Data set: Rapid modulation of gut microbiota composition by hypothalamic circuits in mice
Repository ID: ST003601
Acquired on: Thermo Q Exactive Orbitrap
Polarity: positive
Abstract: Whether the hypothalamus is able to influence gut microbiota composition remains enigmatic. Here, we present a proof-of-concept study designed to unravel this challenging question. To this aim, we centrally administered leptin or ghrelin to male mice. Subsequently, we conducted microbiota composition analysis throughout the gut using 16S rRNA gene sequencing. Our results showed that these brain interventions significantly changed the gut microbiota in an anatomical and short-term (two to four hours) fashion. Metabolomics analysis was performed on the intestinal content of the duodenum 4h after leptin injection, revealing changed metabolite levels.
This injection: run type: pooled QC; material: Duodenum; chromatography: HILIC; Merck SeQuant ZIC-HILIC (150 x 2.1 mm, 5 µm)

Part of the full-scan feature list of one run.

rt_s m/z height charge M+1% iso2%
571 476.3058 5.5e4 - - -
571 228.1957 5.5e4 - - -
571 112.0868 4.9e4 - - -
571 138.9952 4.6e4 - - -
574 147.0763 1.1e6 - - -
574 145.1336 1.9e5 - - -
574 543.3136 1.6e5 - - -
574 96.0808 1.1e5 - - -
574 613.3540 6.2e4 - - -
574 86.0235 4.6e4 - - -
574 132.0619 4.5e4 - - -
577 77.0912 1.4e6 - - -
577 119.0834 1.3e6 - - -
577 123.0966 1.3e6 - - -
577 73.0842 1.1e6 - - -
577 159.1127 3.1e5 - - -
577 123.1027 3.1e5 - - -
577 119.0158 2.0e5 - - -
577 142.0862 1.0e5 - - -
577 125.1067 8.8e4 - - -
577 380.2287 7.5e4 - - -
580 387.2232 8.4e5 1 16 -
580 118.1202 7.7e5 - - -
580 118.0801 5.7e5 - - -
580 77.0790 4.8e5 - - -
580 136.0427 3.4e5 - - -
580 644.3610 2.5e5 - - -
580 405.2342 2.4e5 - - -
580 520.2759 2.2e5 - - -
580 318.1658 2.1e5 - - -
580 167.0816 9.0e4 - - -
580 123.0854 8.8e4 - - -
580 521.5113 7.3e4 - - -
580 100.1121 6.8e4 - - -
580 166.0974 5.9e4 - - -
580 153.1021 5.7e4 - - -
580 380.1809 5.6e4 - - -
584 316.1862 1.4e6 1 16 -
584 359.2284 7.0e5 - - -
584 336.1582 4.3e5 - - -
584 247.1286 3.5e5 - - -
584 613.2819 3.3e5 - - -
584 376.1859 3.1e5 - - -
584 242.1495 2.1e5 - - -
584 243.1338 1.9e5 - - -
584 201.1233 1.5e5 - - -
584 490.2866 1.3e5 - - -
584 492.2451 7.8e4 - - -
584 180.1018 7.3e4 - - -
584 110.0545 5.1e4 - - -
587 280.1289 1.3e6 - - -
587 141.0658 1.3e6 - - -
587 182.9851 8.1e5 - - -
587 116.0818 7.1e5 - - -
587 148.0603 6.4e5 - - -
587 272.1601 5.9e5 - - -
587 472.2760 3.8e5 - - -
587 334.1965 3.0e5 - - -
587 139.0501 2.8e5 - - -
587 399.2710 2.6e5 - - -
587 361.2075 2.4e5 - - -
587 488.2496 2.0e5 - - -
587 458.2607 1.7e5 - - -
587 416.2498 1.7e5 - - -
587 371.2648 1.5e5 - - -
587 465.2006 1.3e5 - - -
587 184.9855 1.1e5 - - -
587 173.1284 1.0e5 - - -
587 487.2866 9.0e4 - - -
587 121.0396 8.7e4 - - -
587 136.0869 7.5e4 - - -
587 81.0252 6.5e4 - - -
587 217.1181 5.8e4 - - -
587 213.1231 5.5e4 - - -
590 294.1444 1.5e6 - - -
590 144.9821 1.1e6 - - -
590 261.1442 9.0e5 - - -
590 295.1284 6.2e5 - - -
590 94.0526 5.8e5 - - -
590 587.3027 5.1e5 - - -
590 343.1971 4.7e5 - - -
590 60.0810 3.5e5 - - -
590 447.2446 3.3e5 - - -
590 122.0269 2.8e5 - - -
590 198.0971 2.5e5 - - -
590 292.1322 2.5e5 - - -
590 462.2360 2.4e5 - - -
590 531.3119 1.4e5 - - -
590 127.0865 1.4e5 - - -
590 454.2653 1.3e5 - - -
590 126.0549 1.2e5 - - -
590 151.0965 1.1e5 - - -
590 142.1105 1.1e5 - - -
590 413.2388 1.1e5 - - -
590 441.2160 7.4e4 - - -
590 169.0971 5.0e4 - - -
590 517.2969 4.7e4 - - -
593 245.1605 1.1e6 - - -
593 64.0160 1.1e6 - - -
593 290.1705 9.7e5 1 12 -
